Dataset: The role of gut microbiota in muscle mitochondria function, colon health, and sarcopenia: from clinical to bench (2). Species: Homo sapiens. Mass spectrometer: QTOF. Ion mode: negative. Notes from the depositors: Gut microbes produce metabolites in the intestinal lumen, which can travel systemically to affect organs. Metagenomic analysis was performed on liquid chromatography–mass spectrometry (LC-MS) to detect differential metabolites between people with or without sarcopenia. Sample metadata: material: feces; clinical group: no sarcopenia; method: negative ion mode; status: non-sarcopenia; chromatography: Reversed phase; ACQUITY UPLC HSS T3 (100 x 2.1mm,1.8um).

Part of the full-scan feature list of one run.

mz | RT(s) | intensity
241.216 | 657 | 9.8e2
236.816 | 659 | 9.2e2
455.311 | 659 | 3.6e2
83.931 | 662 | 3.9e2
469.911 | 662 | 2.7e2
199.850 | 663 | 6.2e2
365.246 | 663 | 6.1e2
481.297 | 663 | 5.5e2
429.194 | 663 | 7.8e2
340.867 | 663 | 5.6e2
377.281 | 663 | 4.6e2
581.149 | 663 | 4.2e2
481.224 | 664 | 4.6e2
180.842 | 664 | 4.3e2
86.954 | 664 | 3.1e2
417.276 | 664 | 9.7e2
341.211 | 664 | 7.4e2
235.820 | 666 | 4.9e2
114.990 | 667 | 4.0e2
362.253 | 669 | 6.6e2
375.266 | 670 | 6.1e2
415.260 | 670 | 5.5e2
337.232 | 670 | 5.0e2
379.157 | 670 | 4.3e2
180.842 | 670 | 4.0e2
200.856 | 670 | 2.7e2
96.959 | 671 | 2.4e2
417.295 | 672 | 7.2e2
513.123 | 672 | 9.8e2
84.939 | 672 | 8.4e2
83.931 | 672 | 6.1e2
101.925 | 672 | 5.3e2
112.933 | 672 | 4.1e2
340.866 | 673 | 9.7e2
243.900 | 673 | 6.2e2
243.916 | 673 | 6.0e2
153.868 | 674 | 9.9e2
162.913 | 674 | 9.4e2
159.918 | 674 | 8.4e2
155.865 | 674 | 7.5e2
